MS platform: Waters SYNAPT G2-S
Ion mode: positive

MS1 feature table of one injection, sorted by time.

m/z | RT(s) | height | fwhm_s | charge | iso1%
184.0199 | 345 | 3.2e2 | 20 | - | -
388.2520 | 345 | 3.1e2 | 32 | - | -
395.1658 | 345 | 2.8e2 | 17 | - | -
457.2709 | 345 | 2.8e2 | 33 | - | -
351.0404 | 349 | 1.4e3 | 25 | - | -
166.0321 | 349 | 1.3e3 | 20 | - | -
233.0783 | 349 | 1.1e3 | 77 | - | -
226.1440 | 349 | 7.8e2 | 81 | - | -
271.0743 | 349 | 7.4e2 | 15 | - | -
280.1909 | 349 | 7.0e2 | 81 | - | -
295.0745 | 349 | 6.8e2 | 24 | - | -
677.2420 | 349 | 6.4e2 | 60 | - | -
612.1911 | 349 | 6.4e2 | 28 | - | -
111.0916 | 349 | 4.9e2 | 126 | - | -
516.2451 | 349 | 3.3e2 | 20 | - | -
213.1628 | 349 | 3.1e2 | 20 | - | -
578.5271 | 349 | 3.1e2 | 42 | - | -
815.7033 | 349 | 3.0e2 | 57 | - | -
258.2788 | 353 | 1.5e3 | 250 | - | -
426.3199 | 353 | 1.4e3 | 40 | - | -
779.1480 | 353 | 1.4e3 | 77 | 1 | 57
752.2279 | 353 | 5.6e2 | 52 | - | -
693.1799 | 353 | 4.1e2 | 77 | - | -
556.4381 | 353 | 3.7e2 | 62 | - | -
351.0989 | 353 | 3.7e2 | 49 | - | -
309.2172 | 356 | 1.3e3 | 70 | - | -
277.1045 | 356 | 1.2e3 | 77 | - | -
140.0020 | 356 | 7.0e2 | 85 | - | -
219.1872 | 356 | 5.3e2 | 99 | - | -
163.0752 | 356 | 5.2e2 | 101 | - | -
237.2321 | 356 | 5.0e2 | 62 | - | -
689.1927 | 356 | 4.5e2 | 45 | - | -
375.2139 | 356 | 4.4e2 | 130 | - | -
225.0692 | 356 | 4.4e2 | 20 | - | -
808.5813 | 356 | 4.2e2 | 49 | - | -
231.2511 | 356 | 3.9e2 | 57 | - | -
176.1289 | 356 | 3.5e2 | 28 | - | -
119.0866 | 356 | 3.4e2 | 60 | - | -
103.9556 | 356 | 3.0e2 | 74 | - | -
792.5590 | 356 | 2.7e2 | 25 | - | -
623.3122 | 361 | 1.5e3 | 72 | - | -
803.2435 | 361 | 1.2e3 | 69 | - | -
212.2374 | 361 | 1.0e3 | 81 | - | -
409.1822 | 361 | 9.6e2 | 53 | - | -
176.8749 | 361 | 8.6e2 | 25 | - | -
584.2357 | 361 | 7.2e2 | 37 | - | -
429.2398 | 361 | 7.0e2 | 94 | - | -
129.0538 | 361 | 6.7e2 | 28 | - | -
160.9010 | 361 | 6.3e2 | 25 | - | -
787.6016 | 361 | 5.0e2 | 69 | - | -
155.0105 | 361 | 4.7e2 | 49 | - | -
487.5044 | 361 | 4.5e2 | 97 | - | -
286.3108 | 361 | 4.4e2 | 57 | - | -
105.0336 | 361 | 3.6e2 | 57 | - | -
121.0402 | 361 | 3.5e2 | 85 | - | -
751.2284 | 365 | 1.5e3 | 65 | - | -
152.0570 | 365 | 1.4e3 | 20 | - | -
585.2820 | 365 | 1.2e3 | 21 | - | -
203.1794 | 365 | 1.2e3 | 17 | - | -
287.2360 | 365 | 1.0e3 | 25 | - | -
116.0706 | 365 | 9.9e2 | 65 | - | -
645.2979 | 365 | 9.1e2 | 32 | - | -
179.0352 | 365 | 8.4e2 | 28 | - | -
231.0853 | 365 | 5.9e2 | 40 | - | -
120.9824 | 365 | 5.8e2 | 20 | - | -
369.3845 | 365 | 4.2e2 | 114 | - | -
337.2730 | 370 | 1.5e3 | 20 | - | -
321.1304 | 370 | 1.3e3 | 102 | - | -
725.2283 | 370 | 1.1e3 | 57 | - | -
178.1441 | 370 | 1.1e3 | 77 | - | -
552.2685 | 370 | 8.1e2 | 24 | - | -
317.0630 | 370 | 7.6e2 | 25 | - | -
348.3261 | 370 | 7.6e2 | 94 | - | -
173.1298 | 370 | 7.5e2 | 24 | - | -
310.2210 | 370 | 6.6e2 | 45 | - | -
731.3395 | 370 | 6.1e2 | 28 | - | -
106.0497 | 370 | 5.3e2 | 37 | - | -
528.2651 | 370 | 4.7e2 | 24 | - | -
349.1817 | 370 | 4.3e2 | 69 | - | -
783.1445 | 370 | 3.3e2 | 57 | - | -
237.1600 | 370 | 3.2e2 | 25 | - | -
622.3628 | 373 | 1.1e3 | 20 | - | -
244.1539 | 373 | 1.0e3 | 20 | - | -
508.3008 | 373 | 9.7e2 | 13 | - | -
688.1921 | 373 | 9.7e2 | 69 | - | -
486.5020 | 373 | 8.8e2 | 113 | - | -
453.2083 | 373 | 8.1e2 | 69 | - | -
727.2219 | 373 | 6.4e2 | 72 | - | -
754.4474 | 373 | 3.6e2 | 28 | - | -
673.3390 | 373 | 3.0e2 | 40 | - | -
219.0367 | 378 | 1.1e3 | 17 | - | -
624.3166 | 378 | 9.6e2 | 12 | - | -
563.2951 | 378 | 8.8e2 | 20 | - | -
304.1321 | 378 | 8.5e2 | 20 | - | -
224.1278 | 378 | 7.9e2 | 81 | - | -
596.3575 | 378 | 7.1e2 | 24 | - | -
613.0813 | 378 | 6.3e2 | 20 | - | -
296.2941 | 378 | 3.7e2 | 37 | - | -
811.5982 | 378 | 3.0e2 | 35 | - | -
153.0405 | 381 | 1.5e3 | 20 | - | -
